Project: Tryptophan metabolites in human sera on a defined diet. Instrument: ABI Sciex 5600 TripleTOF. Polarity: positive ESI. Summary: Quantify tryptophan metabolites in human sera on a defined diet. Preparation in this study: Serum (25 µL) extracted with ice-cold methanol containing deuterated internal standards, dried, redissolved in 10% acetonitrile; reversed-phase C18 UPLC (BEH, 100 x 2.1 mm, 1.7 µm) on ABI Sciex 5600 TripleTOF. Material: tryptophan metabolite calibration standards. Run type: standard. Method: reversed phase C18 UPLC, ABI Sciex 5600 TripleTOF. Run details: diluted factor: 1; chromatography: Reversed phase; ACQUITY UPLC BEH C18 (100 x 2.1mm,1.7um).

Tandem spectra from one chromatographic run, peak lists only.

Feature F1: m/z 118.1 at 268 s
55.9 484
57.9 286
58.0 496
59.9 390
71.9 68
71.9 61
72.9 999
76.9 141
98.9 71
118.0 97

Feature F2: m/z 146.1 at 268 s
55.9 999
56.9 337
59.9 100
59.9 178
60.9 328
71.9 293
72.9 679
87.9 54
91.0 55
100.9 260
100.9 246
100.9 87

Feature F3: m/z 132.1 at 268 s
55.9 293
56.9 163
61.9 43
71.9 344
72.9 999
73.9 534
88.0 127
89.9 282
90.9 438
90.9 77

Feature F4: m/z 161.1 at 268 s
51.0 95
55.9 347
56.9 300
57.9 556
71.9 75
72.9 340
74.9 498
77.0 155
84.9 999
96.9 44
119.9 48
124.9 148
161.0 112
161.0 56

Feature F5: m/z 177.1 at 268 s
55.9 788
56.9 73
65.0 64
71.9 237
72.9 999
89.9 101
96.9 201
116.9 43
117.9 82
158.9 45

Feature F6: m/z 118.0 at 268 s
55.9 928
56.9 86
57.9 156
58.0 627
59.0 245
59.9 531
61.9 161
71.9 551
72.9 999
76.9 350
89.9 76
117.9 50
118.0 335

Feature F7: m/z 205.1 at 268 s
55.9 500
56.9 757
72.9 999

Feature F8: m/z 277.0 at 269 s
55.9 71
144.8 228
173.8 999

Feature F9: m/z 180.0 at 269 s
55.9 371
84.9 229
120.9 273
143.9 298
180.0 999

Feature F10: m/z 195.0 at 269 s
55.9 250
72.9 999
77.0 587

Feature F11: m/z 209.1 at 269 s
71.9 189
72.9 191
77.0 40
95.0 44
132.8 999
149.8 296
177.8 129

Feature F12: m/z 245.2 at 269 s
132.8 995
133.8 999
